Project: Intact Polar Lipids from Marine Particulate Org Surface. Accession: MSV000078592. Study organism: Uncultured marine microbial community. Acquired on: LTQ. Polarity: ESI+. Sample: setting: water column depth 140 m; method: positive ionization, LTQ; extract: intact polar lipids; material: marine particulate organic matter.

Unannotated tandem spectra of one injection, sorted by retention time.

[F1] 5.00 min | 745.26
over 50%: m/z 565.2662,727.3080
15 to 50%: m/z 285.2875,311.1619,313.3529,337.2404,547.4394,579.3729,597.3931,639.4072,653.3378,709.3783
4 to 15%: m/z 561.4233,667.4422

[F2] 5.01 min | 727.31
over 50%: m/z 639.5787,709.4715
15 to 50%: m/z 377.2272,561.3185,579.4220
4 to 15%: m/z 247.2106,259.2175,369.3426,523.3578,583.4028,621.3724,635.4095,649.5945,657.5264

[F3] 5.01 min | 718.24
over 50%: m/z 285.1774,311.2342,539.1862
15 to 50%: m/z 521.4084,538.3718
4 to 15%: m/z 683.3911,700.7672

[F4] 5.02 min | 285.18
over 50%: m/z 94.9814,229.2636
15 to 50%: m/z 80.9845,97.0172,109.0088,111.0427,123.0480,137.0829,211.1455
4 to 15%: m/z 83.0484,85.0493,88.9830,103.0246,193.1711

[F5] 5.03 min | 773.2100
over 50%: m/z 579.4545,755.4159
15 to 50%: m/z 597.3348,639.4121,657.3868,681.3115,695.3391,737.5234
4 to 15%: m/z 371.2477,409.1961,469.3262,487.3400,561.4105,621.4156

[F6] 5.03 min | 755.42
over 50%: m/z 639.4483,737.4520
15 to 50%: m/z 561.3757,579.3370,621.3627,663.3333,695.3951
4 to 15%: m/z 329.2106,377.2614,487.3934,523.2043,547.3553,596.9453,677.3543

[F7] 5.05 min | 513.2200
over 50%: m/z 498.1795
15 to 50%: m/z 469.1823,485.2529,499.2326
4 to 15%: m/z 454.2141,470.2419,483.1751,486.2684
up to 4%: m/z 484.1937,497.1848

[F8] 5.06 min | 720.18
over 50%: m/z 285.1613,311.2188,539.1271,540.1058
15 to 50%: m/z 286.1754,312.3160,521.4162,522.5046,700.7042
4 to 15%: m/z 538.1588,701.9071
up to 4%: m/z 683.3375,684.5234

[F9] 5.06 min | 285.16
over 50%: m/z 95.0159,123.0663,229.1070
15 to 50%: m/z 80.9568,97.0832,109.0102,111.0046,137.0123,211.0038,230.2085
4 to 15%: m/z 83.0607,96.0735,103.0298,212.1290

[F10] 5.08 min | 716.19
over 50%: m/z 285.2271
15 to 50%: m/z 309.2941,519.3629,537.2519
4 to 15%: m/z 283.1817,311.3513,536.3926,681.4136,697.3979,698.7522,699.4438

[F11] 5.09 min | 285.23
over 50%: m/z 109.1502,229.0912
15 to 50%: m/z 85.0516,95.0693,123.0237,211.1201
4 to 15%: m/z 88.8969,110.9796,113.1278,136.9735,151.1324,193.1345
up to 4%: m/z 81.0121,102.9052

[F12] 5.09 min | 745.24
over 50%: m/z 579.3370,727.3331
15 to 50%: m/z 285.2456,311.3110,337.2722,547.4173,561.4384,565.2175,639.3458,653.2728,667.4156,709.4180
4 to 15%: m/z 597.3171,657.5439
